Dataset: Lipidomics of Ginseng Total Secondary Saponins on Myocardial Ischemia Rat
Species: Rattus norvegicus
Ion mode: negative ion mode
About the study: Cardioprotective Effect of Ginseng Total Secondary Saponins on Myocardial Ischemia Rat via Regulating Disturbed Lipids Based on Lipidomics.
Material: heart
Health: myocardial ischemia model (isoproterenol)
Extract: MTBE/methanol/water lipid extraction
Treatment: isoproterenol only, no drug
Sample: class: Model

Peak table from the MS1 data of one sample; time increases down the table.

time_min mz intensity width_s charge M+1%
11.37 864.035 2.8e3 11 3 154
11.37 863.031 2.7e3 9 - -
11.37 864.097 2.6e3 12 1 71
11.37 947.437 2.6e3 7 - -
11.37 864.160 2.5e3 10 2 156
11.37 863.935 2.5e3 14 3 119
11.37 864.142 2.5e3 14 2 131
11.37 864.043 2.4e3 11 3 178
11.37 864.769 2.3e3 12 3 79
11.37 864.778 2.2e3 14 3 85
11.37 862.946 2.1e3 14 3 225
11.37 864.843 2.0e3 13 3 88
11.37 862.794 1.8e3 7 3 154
11.37 862.134 1.6e3 11 2 137
11.37 865.051 1.6e3 22 2 138
11.37 864.980 1.6e3 11 3 87
11.37 864.924 1.5e3 15 3 102
11.37 865.006 1.5e3 7 3 98
11.37 862.400 1.4e3 13 3 86
11.37 862.384 1.3e3 10 3 131
11.37 862.017 1.3e3 11 3 105
11.37 862.100 1.1e3 6 - -
11.37 865.222 1.0e3 10 - -
11.37 861.364 9.0e2 9 2 159
11.39 864.526 9.9e3 16 1 29
11.39 864.552 7.4e3 13 1 27
11.39 864.400 6.6e3 10 - -
11.39 949.521 5.2e3 13 1 62
11.39 863.764 4.7e3 11 2 55
11.39 863.746 4.4e3 11 2 80
11.39 863.719 4.3e3 11 2 66
11.39 865.456 3.9e3 12 1 52
11.39 864.661 3.9e3 11 - -
11.39 863.808 3.7e3 6 2 77
11.39 863.827 3.6e3 10 2 92
11.39 864.688 3.6e3 11 1 27
11.39 863.863 3.4e3 11 3 81
11.39 863.899 3.3e3 10 3 86
11.39 695.466 3.3e3 14 - -
11.39 863.881 3.2e3 12 3 90
11.39 863.854 3.0e3 14 3 91
11.39 864.706 2.9e3 12 - -
11.39 864.070 2.6e3 11 3 189
11.39 864.169 2.6e3 9 2 108
11.39 864.878 2.4e3 10 2 61
11.39 864.088 2.4e3 10 1 42
11.39 864.052 2.3e3 10 3 237
11.39 864.751 2.1e3 15 2 73
11.39 864.788 2.1e3 15 2 52
11.39 864.806 1.9e3 12 3 89
11.39 862.526 1.4e3 5 3 187
11.39 862.700 1.3e3 13 3 138
11.40 863.692 4.5e3 14 2 61
11.40 863.737 4.4e3 12 2 58
11.40 863.782 3.8e3 11 2 79
11.40 863.190 3.7e3 13 2 140
11.40 889.477 3.6e3 10 - -
11.40 863.773 3.4e3 12 3 81
11.40 863.837 3.4e3 14 2 118
11.40 863.844 3.3e3 10 3 79
11.40 863.072 2.9e3 14 1 80
11.40 863.105 2.7e3 14 1 88
11.40 961.451 2.6e3 12 - -
11.40 535.377 2.6e3 5 - -
11.40 864.124 2.3e3 10 1 73
11.40 864.133 2.3e3 11 1 71
11.40 862.966 1.9e3 12 - -
11.40 862.810 1.8e3 7 3 154
11.40 862.306 1.8e3 15 3 125
11.40 862.418 1.8e3 8 3 83
11.40 862.573 1.6e3 4 3 113
11.40 862.656 1.6e3 11 3 136
11.40 864.868 1.6e3 11 3 91
11.40 862.216 1.5e3 5 3 130
11.40 862.332 1.3e3 11 3 133
11.40 862.449 1.2e3 9 3 151
11.40 866.374 8.8e2 10 - -
11.42 927.538 7.3e3 16 1 57
11.42 948.462 6.1e3 19 - -
11.42 863.728 5.0e3 12 2 57
11.42 863.818 3.6e3 13 2 78
11.42 863.890 3.0e3 10 3 96
11.42 864.061 2.3e3 10 1 69
11.42 866.443 1.6e3 19 - -
11.42 862.543 1.5e3 6 3 123
11.42 865.022 1.4e3 6 3 102
11.42 862.288 1.3e3 6 3 130
11.42 862.509 1.3e3 13 3 167
11.44 862.983 1.9e3 17 - -
11.44 865.038 1.2e3 13 - -
11.46 918.493 6.2e3 21 1 45
11.46 805.410 5.0e3 8 - -
11.46 937.522 3.7e3 9 - -
11.46 791.489 2.7e3 17 - -
11.46 862.904 2.3e3 12 - -
11.48 1021.442 9.6e3 32 1 53
11.48 969.429 3.8e3 16 1 41
11.48 865.192 1.4e3 15 - -
11.48 862.367 1.2e3 19 - -
11.49 867.519 1.1e4 5 1 58
11.49 970.447 3.2e3 19 - -
11.49 885.432 1.7e3 10 - -
11.51 864.420 3.8e3 7 - -
11.51 862.115 1.5e3 12 - -
11.51 865.215 1.3e3 19 - -
11.51 865.120 1.2e3 15 - -
11.53 442.733 4.5e3 22 - -
11.55 899.506 1.1e4 10 1 42
11.55 864.427 2.7e3 7 - -
11.55 885.496 2.2e3 11 - -
11.55 939.437 1.3e3 9 - -
11.57 845.506 7.0e3 4 - -
11.57 828.517 5.4e3 5 - -
11.57 871.451 5.2e3 13 1 52
11.57 943.425 4.3e3 24 - -
11.57 762.508 3.2e3 9 - -
11.59 593.406 9.9e3 4 1 18
11.59 814.502 7.9e3 5 1 66
11.59 767.487 5.7e3 5 - -
11.60 804.473 3.7e3 10 - -
11.62 947.505 7.7e3 8 1 47
11.62 1089.431 4.0e3 22 - -
11.62 994.476 3.1e3 5 - -
11.62 905.519 2.5e3 4 - -
11.62 462.760 2.1e3 5 - -
11.64 855.501 2.2e3 9 - -
11.68 627.408 4.8e3 3 - -
11.68 413.279 3.6e3 3 - -
11.68 600.389 3.4e3 5 - -
11.68 426.788 2.8e3 7 - -
11.68 805.475 1.3e3 8 - -
11.69 914.709 8.2e3 7 - -
11.69 939.709 7.5e3 3 - -
11.69 925.495 4.6e3 8 - -
11.69 928.546 1.7e3 6 - -
11.71 529.370 1.2e4 7 - -
11.71 719.534 1.2e4 5 - -
11.71 665.427 1.0e4 4 - -
11.71 788.524 7.8e3 6 1 48
11.71 479.356 5.1e3 8 - -
11.71 573.395 4.1e3 7 - -
11.71 528.374 3.8e3 5 - -
11.73 830.497 1.2e4 5 1 71
11.73 913.726 8.8e3 7 1 66
11.73 717.471 7.3e3 4 - -
11.73 994.474 4.8e3 4 - -
11.73 996.471 4.6e3 7 - -
11.73 989.673 4.3e3 8 - -
11.73 500.278 3.3e3 5 - -
11.73 938.726 2.6e3 6 - -
11.73 1037.413 2.0e3 5 - -
11.73 827.540 1.9e3 14 - -
11.75 1062.459 1.2e4 4 1 49
11.75 863.448 1.1e4 6 1 45
11.75 1060.462 1.1e4 5 - -
11.75 431.747 9.9e3 6 2 29
11.75 901.440 9.7e3 6 1 52
11.75 861.466 9.0e3 6 1 52
11.75 903.456 8.6e3 6 - -
11.75 949.671 7.9e3 9 1 55
11.75 863.506 7.4e3 6 - -
11.75 863.539 6.6e3 4 1 54
11.75 575.393 5.9e3 5 - -
11.75 915.517 5.6e3 5 - -
11.75 432.755 5.4e3 4 - -
11.75 864.552 3.7e3 5 - -
11.75 941.740 3.5e3 4 - -
11.75 1023.458 3.4e3 7 - -
11.75 885.416 3.3e3 7 - -
11.75 864.407 2.7e3 6 - -
11.75 866.438 2.3e3 5 - -
11.75 865.281 2.1e3 5 3 95
11.75 865.254 1.9e3 4 3 151
11.75 863.801 1.5e3 11 - -
11.75 865.707 1.3e3 6 - -
11.76 714.507 1.2e4 6 1 39
11.76 553.337 9.5e3 5 - -
11.76 913.500 8.9e3 5 - -
11.76 912.729 6.0e3 7 - -
11.76 557.382 5.9e3 7 - -
11.76 574.397 5.9e3 5 - -
11.76 529.387 5.7e3 4 - -
11.76 524.279 4.9e3 5 - -
11.76 549.357 4.9e3 7 - -
11.76 442.732 4.6e3 7 2 62
11.76 767.487 3.6e3 6 - -
11.76 734.477 2.9e3 8 - -
11.76 864.099 1.8e3 8 - -
11.78 735.521 1.2e4 4 - -
11.78 530.353 9.4e3 6 - -
11.78 747.567 8.5e3 11 1 46
11.78 529.351 5.5e3 6 - -
11.78 863.837 1.9e3 5 - -
11.80 851.484 9.2e3 4 - -
11.80 740.524 6.0e3 5 - -
11.80 922.453 4.8e3 5 1 56
11.80 932.481 4.2e3 5 - -
11.80 949.506 2.0e3 5 - -
11.81 736.451 1.0e4 3 - -
11.81 949.472 1.0e4 5 1 54
11.81 738.447 9.9e3 3 - -
11.81 947.475 7.0e3 5 - -
11.81 748.476 6.4e3 3 - -
11.81 519.370 6.2e3 10 - -
11.81 747.483 3.6e3 4 - -
11.81 838.594 2.7e3 6 - -
11.83 966.550 5.5e3 5 1 78
11.83 916.533 5.3e3 7 1 67
11.83 924.577 4.6e3 5 - -
11.83 846.538 4.0e3 6 - -
11.83 918.494 3.0e3 9 - -
11.85 905.478 1.1e4 5 1 42
11.85 795.498 4.8e3 5 - -
11.85 973.465 3.5e3 4 - -
11.85 827.461 1.8e3 5 - -
11.87 438.750 9.7e3 5 2 35
11.87 946.491 5.8e3 7 - -
11.87 805.409 3.5e3 7 - -
11.87 1013.477 2.9e3 6 - -
11.87 627.409 2.5e3 8 - -
11.89 736.492 1.0e4 8 - -
11.89 748.514 3.6e3 9 - -
11.89 901.521 3.5e3 7 1 44
11.91 745.503 8.2e3 5 1 32
11.91 1010.536 7.3e3 5 1 51
11.91 821.534 7.0e3 7 1 44
11.91 864.534 4.9e3 7 - -
11.91 437.286 3.9e3 4 - -
11.91 875.602 3.0e3 8 1 50
11.91 950.488 2.1e3 9 - -
11.91 771.568 2.0e3 7 - -
11.91 874.760 1.5e3 5 - -
11.91 853.529 1.4e3 13 - -
11.91 874.838 1.3e3 4 - -
11.92 795.518 1.2e4 7 1 40
11.92 742.500 4.8e3 7 - -
11.92 891.550 4.7e3 7 1 72
11.92 600.390 3.6e3 5 - -
11.92 1016.474 2.3e3 12 - -
11.92 856.585 2.2e3 20 - -
11.94 733.550 1.4e4 4 1 43
11.94 925.505 9.2e3 4 - -
11.94 428.759 5.3e3 4 - -
11.94 832.513 4.7e3 5 - -
11.94 1018.470 3.4e3 11 - -
11.94 843.519 3.1e3 4 - -
11.94 828.478 3.0e3 9 - -
11.94 874.778 8.5e2 4 - -
11.96 836.543 1.3e4 4 1 39
11.96 960.521 2.8e3 5 - -
11.98 909.550 1.4e4 5 - -
11.98 900.576 1.3e4 5 1 60
11.98 922.482 8.0e3 3 - -
11.98 412.272 6.9e3 4 - -
11.98 796.511 6.6e3 4 - -
11.98 901.505 5.4e3 4 - -
11.98 927.538 5.3e3 9 - -
11.98 870.468 3.4e3 4 - -
11.98 863.436 2.6e3 12 - -
12.00 441.766 6.2e3 5 - -
12.00 951.522 6.0e3 7 1 58
12.01 782.497 1.2e4 5 1 43
12.01 667.442 1.1e4 5 - -
12.01 400.272 6.0e3 4 - -
12.01 824.523 5.7e3 5 1 31
12.01 740.525 2.2e3 13 - -
12.01 884.501 1.9e3 9 - -
12.03 867.550 8.7e3 4 - -
12.03 986.535 7.0e3 6 1 48
12.03 841.534 5.8e3 13 - -
12.03 934.519 4.6e3 3 - -
12.03 852.518 3.0e3 10 - -
12.03 850.693 3.0e3 4 - -
12.03 862.559 2.6e3 9 - -
12.03 851.929 7.7e2 8 - -
12.05 758.498 7.9e3 5 1 67
12.05 927.520 7.1e3 5 1 52
12.05 429.766 5.6e3 4 - -
12.05 763.561 5.3e3 8 1 53
12.05 827.537 5.0e3 5 - -
12.05 936.519 2.3e3 8 - -
12.05 1020.469 2.0e3 6 - -
12.07 842.503 9.6e3 12 1 33
12.07 962.536 6.8e3 4 - -
12.07 843.551 6.8e3 4 - -
12.07 827.473 2.4e3 6 - -
12.09 816.531 8.9e3 4 1 48
12.09 766.539 8.7e3 5 1 64
12.09 808.513 6.9e3 11 1 72
12.09 910.521 5.3e3 3 - -
12.09 812.524 5.2e3 7 - -
12.09 860.582 2.3e3 9 - -
12.09 892.516 1.6e3 7 - -
12.10 813.489 1.0e4 4 - -
12.10 838.560 7.3e3 10 1 52
12.10 774.508 4.1e3 6 - -
12.12 871.533 1.1e4 5 1 53
12.12 850.277 2.9e3 9 2 106
12.12 850.918 1.9e3 8 2 140
12.12 851.186 1.6e3 8 2 120
12.14 840.531 1.0e4 6 - -
12.14 920.553 8.6e3 7 - -
12.14 851.601 6.4e3 5 - -
12.14 851.453 4.5e3 7 - -
12.14 934.522 3.9e3 4 - -
12.14 864.576 3.7e3 7 - -
12.14 850.797 3.6e3 7 - -
12.14 850.773 3.5e3 7 1 47
12.14 850.860 3.4e3 4 2 72
12.14 850.829 3.1e3 7 2 75
12.14 850.806 2.9e3 7 - -
12.14 831.526 2.9e3 6 - -
12.14 850.306 2.6e3 6 2 112
12.14 850.840 2.5e3 7 3 92
12.14 851.707 2.3e3 12 - -
12.14 850.931 2.3e3 12 2 144
12.14 850.958 2.3e3 4 3 101
12.14 850.061 2.1e3 5 3 169
12.14 850.223 2.1e3 7 1 68
12.14 851.862 2.0e3 6 - -
12.14 850.244 1.9e3 4 2 161
12.14 850.262 1.9e3 8 2 156
12.14 850.878 1.9e3 8 2 120
12.14 851.790 1.8e3 9 - -
12.14 850.284 1.8e3 12 - -
12.14 850.045 1.7e3 12 3 214
12.14 850.168 1.5e3 11 - -
12.14 850.210 1.5e3 10 - -
12.16 764.555 7.4e3 5 - -
12.16 737.536 6.7e3 5 - -
12.16 868.555 4.3e3 12 - -
12.16 851.462 3.3e3 5 - -
12.16 851.663 3.3e3 5 - -
12.16 850.296 3.2e3 9 3 218
12.16 842.527 2.8e3 12 - -
12.16 850.903 2.7e3 6 - -
12.16 851.161 1.9e3 9 2 148
12.16 747.861 1.6e3 5 - -
12.17 869.554 5.1e3 9 - -
12.17 860.610 3.1e3 6 - -
12.17 761.580 2.0e3 5 - -
12.17 851.113 1.7e3 4 3 200
12.19 822.529 1.3e4 5 1 47
12.19 838.539 1.1e4 6 - -
12.21 772.510 1.4e4 5 1 58
12.21 417.264 1.3e4 4 2 37
12.21 814.559 1.1e4 8 - -
12.21 944.563 8.4e3 7 - -
12.21 438.287 8.2e3 5 - -
12.21 856.510 5.8e3 5 - -
12.22 798.527 1.3e4 4 1 65
12.22 902.591 1.2e4 4 1 57
12.22 821.533 7.3e3 5 - -
12.22 762.712 2.3e3 4 - -
12.24 740.492 1.0e4 6 1 42
12.24 954.540 6.0e3 4 - -
12.26 426.287 8.5e3 13 - -
12.27 827.600 7.3e3 5 - -
12.27 430.774 6.6e3 4 - -
12.27 826.831 3.3e3 4 - -
12.29 749.582 1.0e4 7 - -
12.29 816.531 1.0e4 5 - -
12.29 760.513 9.5e3 9 - -
12.31 747.621 1.3e4 10 - -
12.31 747.386 1.0e4 11 1 43
12.31 749.487 9.0e3 11 - -
12.31 748.438 7.0e3 8 - -
12.31 747.325 6.2e3 10 - -
12.31 748.604 5.9e3 10 - -
12.31 747.853 5.3e3 9 - -
12.31 748.652 4.6e3 8 - -
12.31 748.217 4.1e3 13 - -
12.31 747.999 3.8e3 9 3 104
12.31 748.104 3.2e3 10 - -
12.31 746.797 2.5e3 6 - -
12.31 748.236 2.4e3 4 - -
12.32 748.571 1.1e4 9 - -
12.32 747.682 8.7e3 11 - -
12.32 747.359 8.5e3 11 3 79
12.32 864.575 7.4e3 5 - -
12.32 748.598 6.8e3 11 - -
12.32 747.271 5.9e3 13 2 104
12.32 747.258 5.1e3 10 2 113
12.32 747.209 3.9e3 9 - -
12.32 747.952 3.8e3 6 - -
12.32 748.695 3.6e3 8 - -
12.32 747.189 3.5e3 10 - -
12.32 746.977 3.4e3 7 3 187
12.32 853.532 3.3e3 7 - -
12.32 747.940 3.3e3 9 - -
12.32 746.951 3.0e3 5 - -
12.34 742.539 1.1e4 7 - -
12.34 837.548 9.9e3 20 - -
12.34 855.584 6.9e3 14 - -
12.34 747.797 6.2e3 8 - -
12.34 747.167 4.9e3 10 - -
12.34 747.079 4.8e3 5 - -
12.34 747.946 4.0e3 12 - -
12.34 426.789 3.9e3 9 - -
12.34 748.117 3.9e3 6 3 184
